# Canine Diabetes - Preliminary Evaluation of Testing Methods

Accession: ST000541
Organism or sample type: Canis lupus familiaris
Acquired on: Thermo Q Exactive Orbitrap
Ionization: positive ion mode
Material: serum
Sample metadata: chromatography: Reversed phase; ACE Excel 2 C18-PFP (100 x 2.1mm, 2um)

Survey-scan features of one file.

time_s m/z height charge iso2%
3 161.082 9.9e5 - -
3 153.089 3.4e5 - -
4 129.040 9.0e5 - -
4 126.077 5.0e5 - -
4 127.061 4.7e5 - -
4 152.068 3.4e5 - -
4 154.083 3.3e5 - -
4 121.051 3.0e5 - -
4 141.088 2.5e5 - -
4 171.062 2.2e5 - -
4 137.057 2.1e5 - -
4 168.099 1.6e5 - -
4 151.072 1.6e5 - -
4 132.102 1.0e5 - -
4 760.583 8.6e5 1 -
4 74.096 8.1e5 - -
4 87.092 7.7e5 - -
4 836.615 4.8e5 1 -
4 97.076 4.0e5 - -
4 87.055 4.0e5 - -
4 166.097 3.7e5 - -
4 808.581 3.5e5 - -
4 125.082 3.1e5 - -
4 108.068 1.8e5 - -
4 126.066 1.6e5 - -
4 84.056 1.5e5 - -
4 280.915 1.3e5 - -
4 209.946 1.3e5 - -
4 85.051 1.2e5 - -
4 225.991 1.2e5 - -
4 133.063 1.2e5 - -
4 281.913 9.9e4 - -
4 97.051 8.3e4 - -
4 118.527 7.8e4 - -
4 101.509 7.7e5 - -
4 226.011 7.7e5 - -
4 407.755 7.0e5 2 -
4 165.091 6.5e5 - -
4 120.015 6.4e5 - -
4 242.283 5.7e5 - -
4 420.265 5.1e5 - -
4 105.042 5.1e5 - -
4 432.265 4.1e5 - -
4 254.915 3.7e5 - -
4 165.113 3.3e5 - -
4 506.360 3.1e5 - -
4 228.007 2.9e5 - -
4 118.028 2.9e5 - -
4 70.991 2.9e5 - -
4 142.991 2.8e5 - -
4 108.518 2.8e5 - -
4 145.954 2.3e5 - -
4 122.096 2.2e5 - -
4 125.071 2.1e5 - -
4 115.086 2.1e5 - -
4 165.983 2.1e5 - -
4 143.081 1.9e5 - -
4 133.530 1.9e5 - -
4 241.883 1.8e5 - -
4 103.050 1.7e5 - -
4 123.091 1.5e5 - -
4 79.997 1.5e5 - -
4 282.910 1.0e6 1 -
4 77.500 8.8e5 - -
4 100.011 7.7e5 - -
4 100.014 7.1e5 - -
4 140.995 7.0e5 - -
4 113.518 6.9e5 - -
4 132.035 6.6e5 - -
4 163.991 6.2e5 1 -
4 91.008 5.6e5 - -
4 91.006 5.3e5 - -
4 153.993 5.3e5 - -
4 78.999 4.7e5 - -
4 205.017 4.5e5 - -
4 77.001 3.3e5 - -
4 185.983 3.0e5 - -
4 108.081 2.7e5 - -
4 133.033 2.7e5 - -
4 128.107 2.0e5 - -
4 116.529 2.0e5 - -
4 119.517 1.9e5 - -
4 115.964 1.7e5 - -
4 431.765 1.6e5 - -
4 100.076 1.6e5 - -
4 82.020 1.5e5 - -
4 302.919 1.4e5 - -
4 137.998 9.9e4 - -
4 126.033 8.2e4 - -
4 119.025 1.0e6 - -
4 130.533 9.8e5 - -
4 300.920 9.6e5 - -
4 200.995 9.1e5 - -
4 107.517 8.0e5 - -
4 105.520 7.6e5 - -
4 112.966 7.5e5 - -
4 137.987 7.3e5 - -
4 168.987 6.7e5 - -
4 152.995 6.6e5 - -
4 197.000 5.9e5 - -
4 327.918 5.3e5 - -
4 82.537 5.2e5 - -
4 201.990 5.0e5 - -
4 122.964 4.7e5 - -
4 147.976 4.5e5 - -
4 234.956 4.5e5 - -
4 87.004 4.5e5 - -
4 271.916 4.3e5 - -
4 163.491 4.3e5 - -
4 123.049 4.2e5 - -
4 196.016 3.6e5 - -
4 78.500 3.6e5 - -
4 286.891 3.6e5 - -
4 138.495 3.4e5 - -
4 312.942 3.2e5 - -
4 119.523 2.9e5 - -
4 96.961 2.9e5 - -
4 96.515 2.8e5 - -
4 161.002 2.7e5 - -
4 104.512 2.3e5 - -
4 259.893 2.2e5 - -
4 131.974 2.2e5 - -
4 116.107 2.1e5 - -
4 171.149 1.9e5 - -
4 72.937 1.7e5 - -
4 108.015 1.3e5 - -
4 73.532 1.2e5 - -
4 117.529 1.2e5 - -
4 114.964 9.9e4 - -
4 83.536 8.1e4 - -
4 93.004 7.9e4 - -
5 162.998 9.9e5 - -
5 130.522 6.9e5 - -
5 195.993 5.7e5 - -
5 116.524 4.7e5 - -
5 119.013 3.0e5 - -
5 108.023 2.1e5 - -
5 193.930 9.1e4 - -
5 72.081 7.9e4 - -
5 167.998 3.0e5 - -
5 149.988 2.6e5 - -
5 223.988 2.6e5 - -
5 169.997 1.6e5 - -
5 152.477 9.8e4 - -
5 171.006 9.8e4 - -
5 147.030 8.6e4 - -
5 86.096 4.4e5 - -
5 104.107 4.0e5 - -
5 156.966 1.4e5 - -
5 178.990 8.8e4 - -
5 162.001 8.2e4 - -
5 218.984 1.2e5 - -
5 226.974 1.0e5 - -
5 75.055 1.7e5 - -
5 211.002 1.3e5 - -
6 255.943 8.0e4 - -
6 145.049 1.8e5 - -
6 172.977 1.7e5 - -
6 84.044 1.3e5 - -
7 80.049 1.0e5 - -
7 217.998 8.3e4 - -
7 98.060 7.8e4 - -
7 76.039 1.3e5 - -
7 102.063 1.0e5 - -
8 185.023 5.8e5 1 -
8 108.044 1.3e5 - -
8 111.055 8.6e4 - -
9 163.045 1.6e5 - -
9 113.035 1.2e5 - -
9 81.070 1.0e5 - -
9 97.040 9.3e4 - -
9 122.060 8.4e4 - -
10 87.044 7.4e5 1 8
10 113.060 5.3e5 1 7
10 85.028 3.0e5 - -
10 186.956 2.8e5 - -
10 85.065 2.6e5 - -
10 99.080 2.5e5 - -
10 127.112 2.2e5 - -
10 96.002 2.1e5 - -
10 161.050 1.2e5 - -
10 126.055 9.1e4 - -
10 91.542 8.9e4 - -
10 129.091 9.0e5 1 -
10 94.005 5.8e5 - -
10 117.055 5.1e5 1 10
10 143.106 4.8e5 1 -
10 176.972 3.7e5 - -
10 111.080 2.9e5 1 -
10 163.060 2.8e5 - -
10 113.096 2.4e5 - -
10 86.060 1.8e5 - -
10 139.112 1.4e5 - -
10 83.049 1.1e5 - -
11 200.995 5.2e5 - -
11 102.055 2.7e5 - -
11 125.096 2.7e5 - -
11 128.070 1.9e5 - -
11 97.065 1.6e5 - -
11 112.039 1.3e5 - -
